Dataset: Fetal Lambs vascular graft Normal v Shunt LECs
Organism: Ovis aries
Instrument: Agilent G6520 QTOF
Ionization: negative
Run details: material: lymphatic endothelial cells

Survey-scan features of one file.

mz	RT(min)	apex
420.872	31.71	8.4e2
254.902	31.73	1.5e3
286.971	31.73	1.0e3
348.840	31.73	8.4e2
209.005	31.74	1.1e3
223.023	31.76	1.1e3
155.947	31.76	9.5e2
173.956	31.76	8.3e2
482.939	31.79	1.0e3
181.002	31.79	1.0e3
414.846	31.79	9.7e2
494.949	31.79	9.1e2
424.843	31.79	8.1e2
293.184	31.81	1.5e3
258.923	31.81	1.1e3
484.942	31.83	1.1e3
222.027	31.83	9.9e2
440.856	31.83	9.7e2
170.832	31.84	1.1e3
161.004	31.84	9.5e2
365.016	31.84	8.6e2
402.974	31.84	8.2e2
192.885	31.86	1.1e3
174.957	31.88	1.1e3
278.944	31.89	1.5e3
323.007	31.89	1.1e3
397.862	31.89	9.5e2
434.886	31.89	9.4e2
534.805	31.89	8.2e2
129.091	31.91	1.2e3
277.202	31.91	9.3e2
187.005	31.91	8.8e2
230.987	31.91	8.6e2
177.043	31.93	9.6e2
186.964	31.93	8.6e2
171.102	31.94	1.0e3
186.970	31.94	9.0e2
252.901	31.96	1.1e3
297.156	31.96	9.9e2
295.227	31.96	9.8e2
1036.066	31.96	9.2e2
855.978	31.96	8.9e2
486.944	31.96	8.8e2
291.199	31.98	1.6e3
194.931	31.98	1.4e3
361.007	31.98	9.4e2
285.099	31.99	1.5e3
122.967	31.99	1.0e3
484.943	31.99	9.3e2
476.847	31.99	8.8e2
482.941	31.99	8.8e2
250.018	31.99	8.4e2
202.987	32.01	1.6e3
305.221	32.01	1.6e3
304.990	32.01	1.4e3
445.188	32.01	1.4e3
1016.988	32.03	1.2e3
297.244	32.03	9.2e2
396.215	32.03	9.1e2
350.844	32.03	8.8e2
363.012	32.03	8.0e2
438.859	32.04	1.2e3
293.182	32.06	1.5e3
498.882	32.06	9.5e2
474.841	32.08	1.6e3
241.215	32.08	1.3e3
297.151	32.08	1.1e3
1031.016	32.08	8.9e2
867.003	32.09	1.3e3
201.114	32.09	1.2e3
396.220	32.09	9.8e2
420.878	32.09	9.1e2
220.924	32.09	8.9e2
286.971	32.09	8.4e2
301.215	32.09	8.0e2
182.965	32.11	1.2e3
277.204	32.11	1.1e3
256.898	32.11	9.8e2
192.882	32.13	1.6e3
408.861	32.13	1.6e3
984.993	32.13	1.3e3
203.007	32.13	1.2e3
253.026	32.13	1.1e3
470.893	32.13	8.1e2
1016.982	32.14	1.2e3
882.996	32.14	1.1e3
414.848	32.14	1.0e3
241.971	32.14	9.0e2
319.230	32.16	1.5e3
1040.038	32.16	1.4e3
247.054	32.16	1.2e3
1008.028	32.16	1.2e3
1032.982	32.16	9.0e2
321.211	32.16	8.8e2
209.004	32.16	8.7e2
135.970	32.18	1.5e3
1033.987	32.18	1.5e3
181.005	32.18	1.0e3
168.835	32.18	8.8e2
184.962	32.18	8.5e2
412.845	32.19	1.5e3
173.958	32.19	1.1e3
138.019	32.19	8.8e2
354.852	32.19	8.5e2
458.929	32.19	8.4e2
258.918	32.21	1.3e3
436.865	32.21	1.3e3
194.932	32.21	1.2e3
250.020	32.21	1.1e3
402.979	32.21	9.9e2
460.911	32.21	8.1e2
534.811	32.21	8.0e2
258.922	32.23	1.4e3
223.020	32.23	1.1e3
177.043	32.23	1.0e3
295.231	32.23	8.5e2
155.946	32.23	8.3e2
247.058	32.24	1.0e3
486.936	32.24	9.0e2
482.943	32.26	8.1e2
443.258	32.28	1.0e3
414.837	32.28	9.5e2
297.245	32.28	9.2e2
310.900	32.28	8.4e2
350.851	32.28	8.1e2
201.112	32.29	1.5e3
249.153	32.29	9.8e2
412.842	32.31	1.6e3
706.991	32.31	1.5e3
216.924	32.31	1.5e3
1016.992	32.31	1.1e3
252.904	32.31	9.8e2
448.886	32.31	9.4e2
544.961	32.31	8.7e2
254.900	32.33	1.6e3
208.070	32.33	1.4e3
691.975	32.36	1.6e3
807.991	32.36	1.5e3
994.031	32.36	1.4e3
202.031	32.36	1.1e3
1176.234	32.36	1.1e3
1186.149	32.36	9.2e2
1042.031	32.36	9.1e2
470.883	32.36	8.6e2
194.961	32.41	1.0e3
173.981	32.46	1.1e3
258.920	32.53	1.3e3
397.861	32.53	8.4e2
361.011	32.54	8.9e2
241.971	32.56	9.7e2
807.985	32.56	9.4e2
1032.985	32.56	8.4e2
278.944	32.58	1.4e3
284.266	32.58	1.4e3
414.845	32.58	1.1e3
187.006	32.58	1.0e3
196.880	32.59	1.2e3
241.216	32.59	1.1e3
297.153	32.59	8.9e2
365.017	32.59	8.3e2
336.898	32.61	1.6e3
292.890	32.61	1.6e3
293.181	32.61	1.3e3
323.008	32.61	1.1e3
218.922	32.61	1.0e3
243.967	32.61	1.0e3
1040.038	32.63	1.3e3
1016.987	32.66	1.1e3
208.934	32.68	1.2e3
177.042	32.68	1.2e3
468.891	32.68	8.4e2
424.840	32.68	8.2e2
285.042	32.69	8.7e2
152.039	32.69	8.0e2
176.926	32.69	8.0e2
445.197	32.71	1.1e3
121.035	32.73	1.4e3
194.934	32.73	1.1e3
256.897	32.73	9.6e2
855.979	32.73	8.1e2
247.055	32.74	1.5e3
218.925	32.74	1.3e3
994.030	32.74	1.1e3
440.852	32.74	1.1e3
173.958	32.74	1.0e3
352.855	32.74	1.0e3
402.975	32.76	1.1e3
137.037	32.76	8.9e2
253.023	32.76	8.0e2
208.071	32.78	1.5e3
422.857	32.78	9.2e2
706.995	32.79	1.4e3
544.963	32.79	9.0e2
243.969	32.81	1.3e3
293.186	32.81	1.2e3
984.993	32.81	1.2e3
223.025	32.81	1.1e3
1032.979	32.81	8.3e2
410.856	32.83	1.5e3
958.972	32.83	1.4e3
352.852	32.83	1.1e3
177.039	32.83	1.1e3
203.017	32.83	9.7e2
414.835	32.83	8.7e2
277.206	32.83	8.1e2
406.864	32.84	9.3e2
496.889	32.84	8.6e2
186.971	32.84	8.4e2
192.882	32.86	1.5e3
264.927	32.86	8.3e2
161.003	32.88	9.6e2
247.056	32.89	1.3e3
422.852	32.89	9.5e2
432.902	32.89	9.4e2
429.235	32.89	8.4e2
365.019	32.89	8.2e2
280.237	32.91	1.2e3
230.986	32.91	1.1e3
187.008	32.91	9.3e2
171.102	32.93	9.6e2
269.249	32.93	8.9e2
1032.992	32.93	8.5e2
402.981	32.94	1.1e3
158.919	32.94	8.9e2
253.026	32.94	8.2e2
155.946	32.94	8.2e2
339.199	32.96	1.1e3
280.980	32.96	9.2e2
446.899	32.96	8.5e2
482.933	32.96	8.1e2
223.021	32.96	8.1e2
414.842	32.98	8.9e2
361.007	32.98	8.9e2
358.874	32.98	8.5e2
867.004	32.99	1.3e3
438.858	32.99	1.2e3
412.839	33.01	1.2e3
867.007	33.01	1.1e3
482.941	33.01	9.1e2
286.912	33.04	1.2e3
361.011	33.04	1.0e3
486.945	33.04	8.9e2
222.028	33.04	8.6e2
881.024	33.06	1.5e3
278.945	33.06	1.3e3
406.863	33.06	1.1e3
250.019	33.06	8.7e2
436.861	33.08	1.2e3
293.181	33.08	1.2e3
445.186	33.08	1.1e3
396.217	33.08	1.0e3
486.938	33.08	1.0e3
174.954	33.08	9.5e2
277.198	33.08	8.9e2
1032.979	33.08	8.2e2
474.847	33.09	1.4e3
412.848	33.09	1.1e3
297.151	33.09	1.0e3
286.972	33.09	8.8e2
220.924	33.09	8.8e2
363.007	33.09	8.2e2
1008.029	33.11	1.1e3
165.003	33.11	1.1e3
297.244	33.13	9.5e2
235.182	33.14	1.0e3
258.918	33.16	1.2e3
484.939	33.16	9.0e2
350.844	33.16	8.5e2
412.841	33.18	1.4e3
218.927	33.18	1.1e3
186.969	33.18	8.2e2
295.227	33.19	1.0e3
252.903	33.21	1.1e3
171.101	33.21	1.0e3
284.267	33.23	1.6e3
276.946	33.26	1.6e3
438.856	33.26	1.4e3
807.995	33.26	1.3e3
352.852	33.26	9.4e2
258.919	33.28	1.2e3
280.235	33.28	1.2e3
256.901	33.28	1.1e3
432.893	33.28	1.0e3
352.849	33.29	9.8e2
285.099	33.31	1.4e3
1008.024	33.31	9.7e2
440.854	33.31	9.4e2
172.829	33.31	8.5e2
278.947	33.33	9.9e2
365.017	33.33	8.8e2
422.865	33.33	8.1e2
396.862	33.34	1.4e3
253.022	33.38	9.6e2
780.026	33.39	1.2e3
222.026	33.39	1.1e3
486.941	33.39	9.1e2
192.883	33.41	1.5e3
445.182	33.41	1.0e3
277.207	33.41	9.9e2
185.155	33.41	8.9e2
194.936	33.43	1.2e3
544.966	33.43	8.8e2
410.851	33.44	1.4e3
286.911	33.44	1.2e3
258.922	33.44	1.2e3
404.983	33.46	8.2e2
278.945	33.48	1.3e3
282.254	33.48	1.2e3
161.003	33.48	9.1e2
158.918	33.48	8.9e2
170.832	33.49	1.0e3
286.971	33.49	8.8e2
243.966	33.51	1.1e3
807.991	33.51	1.1e3
445.189	33.51	1.1e3
220.925	33.51	9.6e2
250.019	33.51	9.0e2
208.934	33.54	1.2e3
182.964	33.54	1.2e3
339.200	33.54	1.1e3
160.915	33.54	8.3e2
969.009	33.56	1.5e3
218.926	33.56	1.1e3
256.899	33.56	9.4e2
361.013	33.56	8.8e2
408.859	33.58	1.4e3
402.974	33.58	9.9e2
484.940	33.58	8.8e2
482.943	33.58	8.6e2
269.246	33.59	8.2e2
230.985	33.61	9.2e2
285.039	33.63	8.9e2
908.053	33.64	1.3e3
440.854	33.64	1.0e3
220.923	33.64	8.7e2
342.959	33.66	1.1e3
412.847	33.66	1.1e3
544.959	33.66	8.9e2
278.944	33.68	1.6e3
192.880	33.68	1.5e3
194.931	33.68	1.2e3
448.883	33.68	8.6e2
468.896	33.68	8.2e2
203.018	33.69	1.0e3
249.975	33.71	1.2e3
277.208	33.71	1.0e3
249.149	33.71	9.6e2
185.152	33.71	8.6e2
380.968	33.71	8.3e2
196.879	33.73	1.2e3
171.102	33.73	1.2e3
187.007	33.73	1.1e3
424.840	33.73	9.6e2
122.967	33.74	1.2e3
201.111	33.76	1.2e3
484.942	33.76	1.1e3
297.151	33.76	9.2e2
297.242	33.76	8.5e2
121.034	33.79	1.7e3
292.890	33.79	1.5e3
470.890	33.81	1.2e3
253.025	33.81	9.0e2
544.962	33.81	8.8e2
744.954	33.83	8.1e2
201.113	33.84	1.3e3
438.860	33.84	1.2e3
474.842	33.84	1.2e3
402.979	33.84	9.8e2
323.010	33.84	9.0e2
352.855	33.84	8.9e2
494.944	33.84	8.3e2
354.850	33.84	8.0e2
293.184	33.86	1.4e3
706.989	33.86	1.2e3
182.967	33.86	9.7e2
223.021	33.86	9.3e2
269.249	33.86	9.0e2
220.923	33.86	8.5e2
177.041	33.88	1.4e3
194.934	33.88	1.2e3
434.886	33.88	8.2e2
218.924	33.89	1.3e3
280.983	33.89	1.1e3
436.868	33.89	1.1e3
165.003	33.89	9.7e2
286.914	33.91	1.1e3
406.859	33.93	1.0e3
253.027	33.93	9.9e2
285.098	33.94	1.4e3
445.189	33.94	1.4e3
292.891	33.94	1.3e3
256.896	33.94	9.0e2
158.918	33.94	8.3e2
222.028	33.96	9.7e2
958.971	33.98	1.4e3
181.004	33.98	1.1e3
286.909	33.98	1.0e3
744.950	33.98	9.5e2
396.859	34.04	1.1e3
412.844	34.06	1.3e3
